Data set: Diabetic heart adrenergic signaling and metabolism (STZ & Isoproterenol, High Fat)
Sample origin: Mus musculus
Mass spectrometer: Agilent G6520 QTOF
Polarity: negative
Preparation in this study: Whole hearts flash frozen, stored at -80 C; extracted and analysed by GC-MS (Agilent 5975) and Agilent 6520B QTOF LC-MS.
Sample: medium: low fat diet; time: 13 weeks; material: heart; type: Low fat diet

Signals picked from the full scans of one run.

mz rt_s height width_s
174.944 1097 1.0e3 9
234.910 1098 3.1e3 103
210.919 1098 2.3e3 122
173.947 1098 1.3e3 94
603.936 1099 1.3e3 100
247.029 1099 1.1e3 30
340.042 1099 1.0e3 24
253.036 1100 3.7e3 21
292.877 1100 2.8e3 92
194.901 1101 1.2e3 9
274.866 1101 8.8e2 31
366.871 1101 8.5e2 23
214.902 1102 1.7e3 69
177.024 1102 1.1e3 20
959.941 1102 9.3e2 78
288.895 1103 3.7e3 103
320.060 1103 2.0e3 19
310.887 1103 1.6e3 67
262.991 1103 8.7e2 18
435.258 1103 8.0e2 19
319.065 1104 3.6e3 20
364.872 1104 1.5e3 31
489.252 1104 1.1e3 13
122.960 1105 1.4e3 151
245.098 1105 1.1e3 12
433.277 1106 2.9e3 290
287.897 1106 1.4e3 75
408.264 1106 1.0e3 75
156.934 1106 9.3e2 38
581.245 1107 9.2e2 20
134.885 1108 9.9e2 26
377.117 1110 8.2e2 13
233.063 1111 1.2e3 12
245.991 1112 1.2e3 7
155.937 1112 9.0e2 66
309.087 1113 1.4e3 15
202.060 1114 1.3e3 9
116.951 1114 1.1e3 21
231.051 1115 2.1e3 6
261.059 1116 1.6e3 9
144.057 1116 8.4e2 9
728.121 1116 8.1e2 11
59.009 1117 1.8e3 14
189.045 1117 1.4e3 11
312.888 1117 9.1e2 8
219.063 1117 8.3e2 10
188.045 1118 4.1e3 10
71.009 1118 4.0e3 10
205.062 1118 1.0e3 7
133.003 1118 1.0e3 9
218.055 1120 3.9e3 9
275.205 1120 9.0e2 26
635.095 1121 9.2e2 8
322.028 1122 1.6e3 11
156.021 1122 1.4e3 11
205.059 1122 1.0e3 18
434.278 1122 8.6e2 68
112.037 1123 1.4e3 5
114.012 1124 2.1e3 8
132.023 1124 1.2e3 5
88.034 1125 1.9e3 8
302.517 1126 9.9e2 8
650.010 1126 9.8e2 8
644.003 1127 3.4e3 9
665.983 1127 8.0e2 7
161.036 1128 2.9e3 7
200.046 1128 1.5e3 7
710.012 1128 8.6e2 10
250.990 1129 2.8e3 6
145.042 1129 1.7e3 6
328.966 1130 2.2e3 6
82.060 1130 1.6e3 6
249.995 1130 9.5e2 4
457.038 1130 9.2e2 4
609.285 1130 8.0e2 8
103.033 1131 2.2e3 7
379.053 1131 1.5e3 9
477.056 1131 1.2e3 9
536.045 1132 2.9e3 9
173.071 1132 2.0e3 8
564.039 1132 2.0e3 10
413.096 1132 1.7e3 9
303.037 1132 1.5e3 8
288.027 1133 2.4e3 6
256.221 1133 8.8e2 20
240.987 1133 8.8e2 14
117.009 1134 3.9e3 7
198.942 1134 2.1e3 17
565.033 1134 1.2e3 7
357.072 1134 1.2e3 13
280.222 1134 1.1e3 70
300.034 1135 2.4e3 11
72.988 1135 1.4e3 14
72.012 1135 8.1e2 14
348.011 1136 1.3e3 6
313.026 1137 2.5e3 13
136.976 1137 2.0e3 12
157.001 1137 1.7e3 11
158.004 1137 1.3e3 10
542.047 1137 9.8e2 12
154.985 1138 4.2e3 13
278.024 1138 3.3e3 10
386.952 1138 2.7e3 12
313.020 1138 2.0e3 9
174.963 1138 1.9e3 5
304.979 1138 1.2e3 13
447.255 1138 1.1e3 67
190.961 1138 1.0e3 13
316.948 1138 9.1e2 10
535.014 1138 8.3e2 13
503.257 1139 8.2e2 45
170.959 1141 1.9e3 13
74.018 1141 1.2e3 13
240.990 1143 9.2e2 12
463.251 1147 8.8e2 27
208.924 1149 1.7e3 4
261.024 1150 3.6e3 9
598.011 1150 3.5e3 8
235.979 1150 3.3e3 24
238.977 1150 9.7e2 21
395.070 1151 3.9e3 11
258.907 1151 2.7e3 145
313.954 1151 2.4e3 25
149.000 1151 1.5e3 7
346.041 1151 8.3e2 10
338.050 1152 2.7e3 8
146.036 1152 1.3e3 5
360.067 1152 1.1e3 5
354.044 1152 1.0e3 7
116.953 1152 9.6e2 13
678.073 1152 9.0e2 9
286.954 1153 2.7e3 5
444.915 1153 1.6e3 13
332.966 1153 1.1e3 10
511.002 1153 1.1e3 6
496.963 1153 8.5e2 6
231.011 1154 3.4e3 7
462.926 1154 3.2e3 8
480.992 1154 1.7e3 6
305.027 1154 1.4e3 13
410.945 1154 1.3e3 11
536.072 1154 1.3e3 7
686.118 1154 1.2e3 20
302.937 1154 1.2e3 11
618.062 1155 1.8e3 9
473.028 1155 1.2e3 6
247.041 1155 1.1e3 12
422.988 1156 3.2e3 9
429.002 1156 1.9e3 10
438.964 1156 1.6e3 7
415.023 1156 1.3e3 5
354.940 1156 1.1e3 11
166.965 1156 8.2e2 5
807.096 1157 1.9e3 8
408.993 1157 8.9e2 11
354.945 1157 8.7e2 10
156.932 1157 8.3e2 21
370.999 1158 3.0e3 10
424.953 1158 2.6e3 8
328.943 1158 2.1e3 9
822.074 1158 1.6e3 15
426.913 1158 1.2e3 7
1035.979 1158 1.1e3 5
364.986 1159 3.9e3 8
208.946 1159 2.8e3 8
366.950 1159 2.4e3 9
402.979 1159 2.3e3 4
380.958 1159 1.7e3 5
360.079 1159 1.1e3 4
978.110 1159 8.1e2 9
290.929 1160 2.1e3 11
391.554 1160 1.8e3 12
152.985 1160 1.1e3 8
437.041 1161 3.3e3 8
404.922 1161 2.8e3 12
334.934 1161 1.5e3 17
468.973 1161 1.2e3 10
464.891 1161 8.6e2 6
493.041 1161 8.3e2 7
359.072 1162 3.9e3 27
452.997 1162 2.9e3 8
172.998 1163 4.2e3 12
321.034 1163 2.0e3 11
525.050 1164 2.6e3 8
111.001 1164 1.7e3 8
495.042 1164 1.3e3 10
340.993 1164 1.3e3 4
715.159 1164 1.1e3 16
549.036 1165 1.8e3 10
554.092 1165 1.6e3 7
129.012 1165 1.4e3 7
541.011 1166 3.9e3 8
617.093 1166 3.2e3 9
481.026 1166 2.6e3 7
231.003 1166 1.8e3 8
526.979 1166 1.8e3 6
392.934 1166 1.6e3 13
487.267 1166 1.1e3 13
590.996 1166 8.6e2 21
240.998 1166 8.5e2 6
511.002 1167 3.2e3 9
300.964 1167 2.2e3 10
556.989 1167 2.0e3 7
318.964 1167 2.0e3 16
160.952 1167 1.9e3 11
332.951 1167 1.8e3 8
642.103 1167 1.2e3 6
341.001 1167 1.2e3 7
492.933 1167 1.2e3 9
280.991 1167 9.9e2 10
134.886 1167 9.2e2 14
336.984 1168 4.1e3 11
612.102 1168 1.5e3 6
527.058 1168 9.2e2 15
280.988 1168 8.1e2 11
513.022 1169 4.0e3 25
414.960 1169 3.6e3 11
134.038 1169 1.7e3 7
174.944 1169 1.5e3 17
206.056 1169 1.4e3 9
360.076 1169 9.3e2 11
208.926 1170 1.6e3 6
552.080 1170 1.3e3 9
272.870 1171 1.3e3 24
394.930 1171 1.1e3 12
188.951 1172 1.0e3 9
168.980 1173 2.3e3 19
378.953 1173 2.0e3 10
336.883 1173 1.9e3 41
455.041 1173 1.4e3 6
664.093 1173 1.3e3 10
110.979 1173 1.1e3 7
641.128 1173 1.1e3 12
402.907 1173 8.3e2 8
252.902 1174 3.2e3 10
266.927 1174 2.6e3 8
134.905 1174 1.7e3 9
118.934 1175 3.6e3 10
174.935 1175 2.3e3 6
246.955 1175 8.0e2 17
324.931 1176 4.2e3 15
196.895 1176 8.0e2 14
420.978 1177 1.8e3 8
236.011 1178 2.6e3 11
283.250 1178 1.7e3 80
731.066 1178 1.4e3 8
449.271 1178 9.0e2 36
400.988 1179 2.6e3 11
230.009 1179 2.2e3 21
583.037 1179 9.0e2 9
478.964 1180 3.5e3 8
504.055 1180 1.4e3 9
382.976 1180 1.2e3 8
280.010 1180 1.0e3 13
203.039 1180 9.8e2 9
538.930 1180 9.2e2 10
380.968 1180 8.9e2 9
647.041 1180 8.0e2 7
386.016 1181 1.7e3 12
655.083 1182 3.6e3 13
344.994 1182 2.1e3 10
935.150 1182 1.4e3 9
338.035 1182 1.2e3 11
360.968 1182 9.7e2 9
143.038 1182 8.6e2 16
272.076 1183 3.8e3 14
671.056 1183 3.4e3 12
194.896 1183 1.8e3 12
171.057 1183 1.8e3 8
127.068 1183 1.1e3 8
236.978 1183 9.4e2 11
677.070 1183 8.3e2 9
305.556 1184 3.7e3 11
661.103 1184 1.5e3 14
636.101 1184 9.0e2 14
455.077 1185 2.8e3 11
198.943 1185 2.5e3 10
366.910 1185 2.2e3 9
247.035 1185 2.0e3 22
693.037 1185 1.1e3 13
338.032 1185 9.5e2 6
198.945 1186 3.4e3 16
461.253 1186 1.6e3 31
354.027 1186 1.2e3 13
270.928 1186 1.2e3 8
287.932 1188 1.4e3 14
257.913 1188 1.0e3 14
447.258 1188 8.4e2 30
270.922 1189 9.8e2 9
116.950 1189 9.1e2 37
280.223 1189 8.5e2 44
396.848 1189 8.3e2 38
208.923 1190 4.2e3 17
156.935 1190 8.5e2 20
312.893 1190 8.1e2 29
136.927 1191 2.2e3 37
210.920 1191 2.2e3 18
247.032 1191 1.6e3 8
643.091 1191 1.2e3 11
312.889 1191 9.1e2 14
258.909 1192 3.2e3 50
489.259 1192 1.1e3 16
244.998 1192 8.8e2 11
234.909 1193 3.5e3 15
233.912 1193 3.0e3 16
292.877 1194 2.4e3 18
364.872 1194 1.7e3 12
214.903 1194 1.6e3 16
310.889 1194 1.3e3 5
196.891 1194 9.7e2 10
580.022 1195 2.1e3 11
196.894 1195 1.3e3 14
138.931 1195 1.2e3 37
173.947 1195 1.1e3 32
230.985 1196 3.6e3 9
174.944 1196 1.2e3 21
595.999 1196 8.1e2 22
423.011 1197 2.2e3 13
408.265 1197 8.2e2 27
194.896 1199 1.8e3 10
513.022 1200 2.2e3 9
465.987 1200 1.2e3 4
434.275 1200 8.1e2 20
450.013 1201 2.9e3 10
138.970 1201 1.2e3 14
509.976 1201 1.1e3 10
441.957 1201 1.0e3 8
527.986 1201 1.0e3 11
386.003 1201 8.7e2 7
579.972 1202 4.4e3 5
561.954 1202 3.3e3 8
419.971 1202 2.9e3 10
428.029 1202 2.6e3 11
324.931 1202 1.6e3 11
384.992 1202 1.4e3 8
383.038 1202 1.3e3 13
730.091 1202 1.2e3 10
421.967 1202 1.2e3 10
390.004 1202 1.1e3 6
639.928 1202 1.1e3 10
657.940 1202 1.0e3 6
301.948 1202 9.2e2 9
606.057 1202 8.6e2 12
116.954 1202 8.3e2 12
731.048 1203 3.6e3 9
360.058 1203 3.6e3 11
704.126 1203 3.3e3 8
435.048 1203 2.4e3 9
753.047 1203 2.0e3 8
653.114 1203 1.4e3 7
138.972 1203 1.4e3 14
383.042 1203 1.3e3 10
1062.129 1203 1.3e3 7
439.034 1203 1.2e3 9
192.979 1203 1.1e3 10
483.977 1203 1.1e3 9
701.079 1203 9.5e2 8
314.951 1203 8.2e2 9
432.002 1203 8.2e2 11
991.907 1203 8.1e2 17
516.032 1204 3.2e3 9
576.052 1204 2.5e3 8
717.058 1204 1.4e3 7
150.971 1204 1.2e3 12
581.958 1204 1.1e3 7
707.108 1204 1.1e3 8
1040.140 1204 9.2e2 6
487.977 1205 1.3e3 6
813.047 1205 1.3e3 4
133.003 1205 9.0e2 10
835.027 1205 8.6e2 6
481.967 1206 3.8e3 7
588.051 1206 3.6e3 9
604.045 1206 2.8e3 9
459.032 1206 2.5e3 7
485.968 1206 2.0e3 6
504.983 1206 1.7e3 8
545.932 1206 9.0e2 8
529.975 1206 8.7e2 6
585.950 1207 1.5e3 6
587.922 1207 1.0e3 4
601.924 1207 1.0e3 7
565.950 1207 8.9e2 10
603.936 1208 1.2e3 200
677.996 1208 8.1e2 41
114.926 1209 3.3e3 8
459.980 1209 3.3e3 7
121.022 1210 2.1e3 8
505.237 1210 8.2e2 6
1033.904 1211 3.1e3 9
118.944 1211 2.7e3 48
165.010 1212 1.2e3 8
276.879 1212 1.2e3 8
428.834 1212 9.6e2 16
256.891 1212 8.1e2 10
450.816 1213 1.7e3 47
134.914 1213 1.0e3 13
412.854 1213 9.1e2 5
200.939 1213 8.7e2 7
96.963 1214 3.7e3 37
